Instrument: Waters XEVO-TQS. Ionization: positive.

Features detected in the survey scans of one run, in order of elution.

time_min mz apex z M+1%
5.25 103.572 7.8e6 - -
5.25 161.113 7.8e6 - -
5.28 609.341 1.3e8 - -
5.28 609.533 9.5e7 - -
5.28 609.597 9.0e7 - -
5.28 610.173 7.3e7 - -
5.28 624.702 5.4e7 - -
5.28 625.150 5.2e7 - -
5.28 606.204 5.1e7 - -
5.28 624.574 4.3e7 - -
5.28 625.342 3.3e7 - -
5.28 603.388 2.7e7 - -
5.28 649.024 1.8e7 - -
5.28 626.302 1.8e7 - -
5.28 626.238 1.8e7 - -
5.28 647.680 1.5e7 - -
5.28 650.688 1.3e7 - -
5.28 650.752 1.3e7 - -
5.28 626.430 1.2e7 - -
5.28 650.880 1.2e7 - -
5.28 648.064 1.2e7 - -
5.28 648.128 1.2e7 - -
5.28 650.560 1.1e7 - -
5.28 649.792 1.1e7 - -
5.28 650.816 1.1e7 - -
5.28 651.136 1.0e7 - -
5.28 650.112 9.4e6 - -
5.28 649.856 9.4e6 - -
5.28 651.072 9.2e6 - -
5.28 649.920 9.2e6 - -
5.28 234.015 8.6e6 - -
5.28 161.049 8.4e6 - -
5.32 609.661 9.4e7 - -
5.32 609.789 8.8e7 - -
5.32 609.981 8.6e7 - -
5.32 610.109 8.1e7 - -
5.32 605.693 7.7e7 - -
5.32 606.077 5.9e7 - -
5.32 624.830 5.8e7 - -
5.32 624.894 5.7e7 - -
5.32 625.086 5.7e7 - -
5.32 624.766 5.5e7 - -
5.32 625.214 4.9e7 - -
5.32 624.638 4.5e7 - -
5.32 625.278 4.2e7 - -
5.32 625.406 2.9e7 - -
5.32 625.598 2.9e7 - -
5.32 625.534 2.8e7 - -
5.32 625.662 2.8e7 - -
5.32 625.470 2.7e7 - -
5.32 625.726 2.6e7 - -
5.32 624.446 2.5e7 - -
5.32 625.790 2.4e7 - -
5.32 626.046 2.4e7 - -
5.32 625.854 2.3e7 - -
5.32 625.982 2.3e7 - -
5.32 610.941 2.3e7 - -
5.32 625.918 2.2e7 - -
5.32 606.653 2.2e7 - -
5.32 626.110 2.2e7 - -
5.32 626.174 2.1e7 - -
5.32 611.197 1.9e7 - -
5.32 611.261 1.6e7 - -
5.32 624.382 1.3e7 - -
5.32 626.558 1.3e7 - -
5.32 626.622 1.2e7 - -
5.32 648.320 1.1e7 - -
5.32 631.999 1.0e7 - -
5.32 627.198 1.0e7 - -
5.32 120.790 9.8e6 - -
5.32 607.421 9.5e6 - -
5.32 611.453 9.5e6 - -
5.32 627.006 9.4e6 - -
5.32 632.191 8.8e6 - -
5.32 649.472 8.2e6 - -
5.32 631.679 7.9e6 - -
5.32 608.317 7.8e6 - -
5.32 267.489 7.8e6 - -
5.32 195.036 7.7e6 - -
5.32 603.324 7.7e6 - -
5.32 267.873 7.6e6 - -
5.35 609.469 1.0e8 - -
5.35 609.917 8.4e7 - -
5.35 605.756 7.0e7 - -
5.35 608.445 6.4e7 - -
5.35 605.885 6.1e7 - -
5.35 624.958 5.6e7 - -
5.35 647.104 3.8e7 - -
5.35 610.493 3.4e7 - -
5.35 610.621 3.0e7 - -
5.35 606.525 2.8e7 - -
5.35 606.589 2.7e7 - -
5.35 608.381 2.4e7 - -
5.35 145.880 2.3e7 - -
5.35 607.037 1.7e7 - -
5.35 607.229 1.6e7 - -
5.35 626.366 1.5e7 - -
5.35 120.918 1.2e7 - -
5.35 121.046 1.1e7 - -
5.35 120.726 1.1e7 - -
